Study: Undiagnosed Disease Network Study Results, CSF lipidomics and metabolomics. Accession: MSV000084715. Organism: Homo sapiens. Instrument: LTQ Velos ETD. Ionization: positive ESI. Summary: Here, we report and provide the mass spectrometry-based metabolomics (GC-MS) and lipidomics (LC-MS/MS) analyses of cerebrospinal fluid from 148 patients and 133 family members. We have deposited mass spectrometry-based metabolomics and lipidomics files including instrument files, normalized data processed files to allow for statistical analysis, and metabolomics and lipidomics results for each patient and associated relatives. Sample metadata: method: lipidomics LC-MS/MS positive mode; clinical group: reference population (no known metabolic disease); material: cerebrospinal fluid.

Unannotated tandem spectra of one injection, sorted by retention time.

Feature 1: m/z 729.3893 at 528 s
429.138 / 58; 613.182 / 112; 614.224 / 105; 669.319 / 562; 670.296 / 1000; 671.274 / 163; 686.533 / 47; 711.451 / 49; 713.553 / 41

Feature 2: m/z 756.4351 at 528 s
594.123 / 31; 613.290 / 154; 653.167 / 58; 669.345 / 1000; 670.392 / 98; 696.366 / 39; 698.548 / 31; 713.614 / 95; 715.065 / 32; 717.945 / 36

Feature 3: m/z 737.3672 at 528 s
181.026 / 54; 245.094 / 31; 283.110 / 67; 313.120 / 212; 369.183 / 567; 557.207 / 447; 613.269 / 1000; 669.331 / 581; 695.264 / 49; 720.260 / 100

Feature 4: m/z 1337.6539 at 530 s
557.159 / 102; 613.206 / 408; 669.269 / 1000

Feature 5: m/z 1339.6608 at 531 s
557.176 / 116; 558.232 / 121; 559.132 / 72; 613.219 / 365; 614.218 / 394; 615.251 / 186; 669.313 / 705; 670.294 / 1000; 671.286 / 677

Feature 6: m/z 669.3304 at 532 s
181.026 / 178; 189.031 / 31; 245.094 / 75; 283.109 / 121; 313.120 / 320; 369.183 / 1000; 383.198 / 34; 501.145 / 40; 557.207 / 544; 613.269 / 899; 669.331 / 388

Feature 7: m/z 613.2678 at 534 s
181.026 / 72; 189.031 / 48; 227.047 / 54; 245.094 / 84; 283.109 / 131; 313.120 / 1000; 369.183 / 278; 501.144 / 84; 557.207 / 812; 613.269 / 364

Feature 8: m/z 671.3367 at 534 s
181.026 / 237; 283.109 / 89; 284.112 / 95; 313.120 / 223; 314.124 / 228; 369.183 / 582; 370.186 / 848; 371.188 / 457; 557.209 / 89; 558.210 / 433; 559.212 / 503; 614.272 / 675; 615.276 / 1000; 671.339 / 588

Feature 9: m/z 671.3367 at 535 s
369.175 / 45; 370.177 / 65; 371.137 / 30; 558.188 / 63; 559.187 / 59; 613.400 / 122; 614.352 / 873; 615.245 / 1000

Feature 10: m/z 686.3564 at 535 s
627.522 / 67; 668.392 / 35; 669.413 / 1000

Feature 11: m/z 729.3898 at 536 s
613.306 / 75; 614.287 / 135; 669.267 / 484; 670.303 / 1000; 671.389 / 226; 692.323 / 43; 693.304 / 50; 699.470 / 34; 711.163 / 46

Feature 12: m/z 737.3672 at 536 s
181.026 / 47; 195.042 / 85; 283.109 / 70; 313.120 / 196; 369.182 / 529; 546.257 / 111; 557.206 / 487; 613.269 / 1000; 669.331 / 639

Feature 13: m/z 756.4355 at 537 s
538.293 / 165; 613.360 / 82; 669.331 / 1000; 670.304 / 143; 696.452 / 43; 697.459 / 142; 698.417 / 155; 707.827 / 59; 713.528 / 68; 721.534 / 64; 723.274 / 50; 737.636 / 75; 738.682 / 70; 739.468 / 60

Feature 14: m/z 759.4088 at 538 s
127.015 / 51; 189.031 / 43; 227.068 / 204; 241.062 / 93; 245.094 / 198; 363.173 / 54; 371.195 / 32; 401.208 / 1000; 575.350 / 165; 701.360 / 160

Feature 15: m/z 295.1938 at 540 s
149.142 / 77; 163.105 / 66; 197.089 / 79; 207.209 / 68; 211.122 / 58; 235.240 / 135; 239.239 / 88; 245.186 / 110; 251.306 / 51; 252.811 / 89; 259.242 / 153; 264.205 / 50; 277.206 / 1000; 278.261 / 74

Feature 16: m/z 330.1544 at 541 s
137.083 / 94; 145.080 / 342; 186.037 / 1000; 207.173 / 220; 217.144 / 216; 255.244 / 147; 258.179 / 266; 270.251 / 401; 272.290 / 86; 283.298 / 382; 284.276 / 152; 311.250 / 275; 312.144 / 551; 313.143 / 384

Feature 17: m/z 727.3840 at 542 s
427.382 / 39; 613.353 / 35; 667.369 / 113; 668.655 / 159; 669.344 / 1000; 670.250 / 34; 671.483 / 63; 690.873 / 36; 709.583 / 55; 710.590 / 37

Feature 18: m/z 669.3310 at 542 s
181.026 / 166; 189.031 / 32; 195.042 / 416; 227.047 / 31; 245.094 / 71; 283.109 / 112; 313.120 / 281; 363.172 / 45; 369.183 / 919; 383.199 / 33; 501.144 / 54; 557.207 / 640; 613.269 / 1000; 669.331 / 385

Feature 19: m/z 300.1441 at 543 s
241.148 / 79; 256.130 / 31; 258.305 / 68; 282.100 / 203; 283.242 / 1000

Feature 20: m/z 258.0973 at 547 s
133.102 / 115; 143.079 / 118; 145.834 / 124; 163.078 / 96; 186.168 / 366; 197.249 / 226; 198.023 / 262; 198.964 / 264; 200.039 / 119; 212.168 / 107; 216.130 / 270; 230.221 / 209; 240.134 / 1000; 241.150 / 807

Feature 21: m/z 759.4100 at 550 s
184.073 / 52; 189.031 / 52; 241.062 / 111; 245.094 / 202; 283.263 / 45; 301.158 / 37; 401.208 / 1000; 701.357 / 88

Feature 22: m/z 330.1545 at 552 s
120.117 / 104; 145.096 / 225; 186.075 / 1000; 207.187 / 110; 237.258 / 129; 258.113 / 112; 268.315 / 333; 269.186 / 123; 270.249 / 477; 271.009 / 148; 294.145 / 267; 311.240 / 265; 312.274 / 424; 313.103 / 290

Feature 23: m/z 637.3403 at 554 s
165.031 / 140; 241.063 / 76; 297.125 / 118; 353.188 / 1000; 525.221 / 247; 581.282 / 996; 637.342 / 945

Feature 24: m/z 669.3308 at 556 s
165.031 / 66; 195.042 / 1000; 229.099 / 68; 245.094 / 69; 307.110 / 48; 313.120 / 41; 363.172 / 149; 369.215 / 220; 385.214 / 154; 501.144 / 44; 557.207 / 499; 613.269 / 479; 669.330 / 125

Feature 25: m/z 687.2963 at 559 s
198.992 / 217; 331.086 / 266; 387.149 / 704; 519.110 / 167; 575.173 / 835; 631.235 / 1000; 687.298 / 231

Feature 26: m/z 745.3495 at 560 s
596.383 / 101; 659.527 / 108; 684.805 / 243; 685.428 / 223; 686.249 / 126; 687.297 / 154; 689.272 / 172; 701.549 / 498; 702.483 / 917; 708.227 / 174; 709.376 / 153; 726.489 / 215; 727.470 / 1000; 728.477 / 546

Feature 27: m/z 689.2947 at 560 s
198.992 / 70; 200.989 / 159; 332.089 / 51; 333.083 / 198; 387.149 / 111; 388.152 / 154; 389.146 / 565; 521.108 / 132; 575.172 / 55; 576.176 / 199; 577.171 / 735; 632.238 / 247; 633.234 / 1000; 689.296 / 218

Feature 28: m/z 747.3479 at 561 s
577.290 / 160; 612.991 / 142; 629.146 / 155; 649.390 / 145; 662.027 / 205; 683.463 / 187; 687.197 / 574; 688.452 / 524; 689.319 / 362; 704.583 / 203; 710.877 / 193; 729.542 / 849; 730.436 / 497; 747.358 / 1000

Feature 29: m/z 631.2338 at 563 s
198.992 / 124; 239.047 / 47; 275.024 / 37; 331.086 / 917; 387.149 / 265; 519.110 / 246; 575.172 / 1000; 631.235 / 272

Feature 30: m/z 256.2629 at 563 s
100.044 / 261; 109.098 / 502; 135.163 / 166; 140.046 / 131; 151.199 / 407; 161.102 / 307; 170.167 / 509; 182.137 / 488; 196.045 / 792; 212.256 / 400; 220.075 / 793; 226.131 / 225; 237.254 / 331; 238.170 / 1000

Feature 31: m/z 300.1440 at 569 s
99.116 / 30; 125.124 / 34; 199.245 / 30; 212.105 / 107; 229.066 / 43; 230.254 / 65; 243.110 / 72; 265.251 / 31; 268.293 / 65; 283.290 / 1000; 300.140 / 989

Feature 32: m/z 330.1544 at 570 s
145.160 / 226; 186.128 / 1000; 207.130 / 169; 255.225 / 136; 256.307 / 231; 258.262 / 222; 268.311 / 477; 270.218 / 670; 270.990 / 331; 272.198 / 203; 294.339 / 462; 311.273 / 437; 312.305 / 583; 313.292 / 236

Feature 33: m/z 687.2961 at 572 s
198.992 / 228; 239.047 / 30; 331.086 / 262; 387.149 / 702; 519.110 / 152; 575.172 / 834; 631.234 / 1000; 687.296 / 236

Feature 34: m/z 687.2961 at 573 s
575.184 / 63; 631.245 / 1000

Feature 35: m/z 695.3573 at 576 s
184.002 / 1000; 185.043 / 188; 457.261 / 47; 492.422 / 36; 565.015 / 70; 635.045 / 72; 635.807 / 32; 637.302 / 171; 639.330 / 61; 659.249 / 65; 676.514 / 65; 677.535 / 151

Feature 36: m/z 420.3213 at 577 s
276.305 / 415; 329.188 / 314; 359.807 / 533; 360.926 / 813; 362.264 / 351; 364.294 / 465; 365.289 / 349; 379.203 / 444; 382.795 / 322; 385.286 / 478; 397.254 / 515; 401.816 / 431; 402.427 / 379; 403.322 / 1000

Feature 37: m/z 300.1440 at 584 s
137.002 / 62; 168.034 / 39; 186.114 / 45; 205.186 / 44; 215.204 / 77; 218.926 / 55; 240.089 / 87; 254.038 / 161; 255.174 / 58; 256.021 / 53; 264.722 / 117; 282.199 / 399; 283.132 / 606; 300.140 / 1000

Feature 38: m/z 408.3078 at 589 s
94.026 / 91; 136.073 / 67; 150.089 / 108; 164.104 / 151; 178.120 / 160; 206.151 / 101; 221.175 / 136; 248.163 / 345; 249.165 / 345; 250.178 / 1000; 266.173 / 803; 267.176 / 743; 268.177 / 152; 390.299 / 87

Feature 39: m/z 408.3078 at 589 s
220.151 / 136; 221.168 / 862; 222.148 / 187; 248.163 / 78; 249.162 / 298; 250.158 / 1000; 266.159 / 759; 267.181 / 55; 294.172 / 41; 334.401 / 51; 362.294 / 718; 390.306 / 41; 391.319 / 66; 406.291 / 224

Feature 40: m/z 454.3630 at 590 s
173.123 / 166; 244.225 / 578; 295.360 / 183; 312.257 / 199; 394.128 / 442; 395.111 / 357; 396.124 / 245; 396.971 / 205; 412.286 / 177; 417.026 / 168; 417.986 / 325; 419.338 / 178; 436.374 / 1000; 437.259 / 865

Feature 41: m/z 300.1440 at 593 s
255.232 / 108; 300.144 / 1000

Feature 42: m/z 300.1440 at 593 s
72.050 / 346; 255.159 / 1000; 282.139 / 60; 283.208 / 153

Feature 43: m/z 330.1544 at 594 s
145.052 / 371; 186.080 / 1000; 207.180 / 258; 237.230 / 154; 258.162 / 194; 268.243 / 394; 270.219 / 613; 270.933 / 145; 272.137 / 322; 273.187 / 98; 294.240 / 228; 311.289 / 350; 312.297 / 618; 313.243 / 215

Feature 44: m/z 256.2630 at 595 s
88.096 / 802; 102.095 / 1000; 125.160 / 135; 148.965 / 151; 196.084 / 501; 196.970 / 335; 214.179 / 430; 214.878 / 406; 218.886 / 156; 220.135 / 433; 221.257 / 408; 228.118 / 207; 238.251 / 634; 239.177 / 979

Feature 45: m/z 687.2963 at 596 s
198.992 / 197; 331.086 / 242; 387.149 / 660; 519.110 / 146; 575.172 / 782; 631.235 / 1000; 687.298 / 232

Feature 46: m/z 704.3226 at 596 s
117.090 / 57; 133.086 / 313; 168.866 / 39; 177.112 / 96; 184.073 / 82; 198.992 / 85; 331.084 / 122; 387.148 / 477; 502.313 / 38; 519.112 / 84; 550.924 / 45; 575.172 / 512; 631.234 / 1000; 687.297 / 474

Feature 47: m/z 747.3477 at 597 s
687.307 / 163; 688.292 / 442; 689.293 / 1000

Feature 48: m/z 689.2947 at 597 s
198.992 / 74; 200.989 / 159; 331.086 / 56; 333.083 / 206; 387.149 / 113; 388.152 / 165; 389.146 / 576; 521.108 / 135; 575.172 / 61; 576.175 / 208; 577.171 / 759; 632.238 / 266; 633.234 / 1000; 689.296 / 241

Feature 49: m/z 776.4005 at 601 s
673.166 / 33; 687.218 / 117; 688.404 / 100; 689.286 / 1000; 716.397 / 46

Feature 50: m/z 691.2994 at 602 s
200.989 / 302; 333.083 / 192; 334.087 / 200; 389.146 / 439; 390.149 / 619; 391.152 / 264; 522.110 / 137; 577.172 / 212; 578.173 / 838; 579.176 / 646; 633.233 / 124; 634.236 / 984; 635.239 / 1000; 691.304 / 333

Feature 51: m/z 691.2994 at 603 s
578.160 / 51; 633.568 / 193; 634.376 / 1000; 635.189 / 550

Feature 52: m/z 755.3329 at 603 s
198.992 / 44; 331.086 / 53; 387.149 / 320; 519.110 / 46; 575.172 / 376; 631.234 / 1000; 687.297 / 537

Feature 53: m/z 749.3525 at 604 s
689.344 / 465; 690.329 / 1000; 691.302 / 268

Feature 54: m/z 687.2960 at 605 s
198.992 / 192; 331.086 / 229; 387.149 / 672; 519.110 / 140; 575.172 / 771; 631.234 / 1000; 687.297 / 228

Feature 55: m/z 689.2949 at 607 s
198.992 / 67; 200.989 / 153; 332.089 / 45; 333.083 / 201; 387.149 / 100; 388.152 / 142; 389.146 / 564; 521.107 / 127; 575.173 / 47; 576.175 / 182; 577.171 / 755; 632.238 / 213; 633.233 / 1000; 689.296 / 228

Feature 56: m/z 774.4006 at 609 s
184.952 / 31; 504.696 / 30; 631.542 / 39; 671.203 / 67; 687.237 / 1000; 697.292 / 65; 714.140 / 57; 715.202 / 66; 716.356 / 225; 736.522 / 69; 738.249 / 149; 746.720 / 74; 756.643 / 86; 757.640 / 97

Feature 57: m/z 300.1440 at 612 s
106.115 / 48; 157.173 / 40; 166.172 / 69; 180.049 / 78; 225.267 / 70; 240.139 / 452; 241.244 / 121; 257.166 / 54; 258.257 / 58; 268.311 / 166; 272.318 / 79; 282.189 / 512; 283.327 / 1000; 285.261 / 72

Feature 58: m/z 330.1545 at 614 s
145.115 / 257; 186.061 / 1000; 207.146 / 297; 215.172 / 87; 255.247 / 72; 258.209 / 301; 270.184 / 565; 271.015 / 97; 272.163 / 204; 273.261 / 71; 294.063 / 75; 311.291 / 394; 312.226 / 696; 313.287 / 222

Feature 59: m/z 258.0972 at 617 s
102.038 / 42; 135.008 / 86; 190.107 / 42; 198.212 / 119; 199.072 / 58; 212.201 / 109; 215.034 / 62; 220.097 / 42; 223.122 / 42; 228.831 / 41; 230.109 / 84; 239.153 / 50; 240.249 / 456; 241.226 / 1000

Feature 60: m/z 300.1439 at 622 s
129.040 / 95; 184.056 / 61; 190.223 / 104; 199.050 / 68; 206.905 / 49; 215.001 / 67; 240.127 / 98; 243.209 / 247; 254.873 / 48; 256.136 / 66; 264.268 / 188; 272.192 / 95; 282.181 / 575; 283.266 / 1000
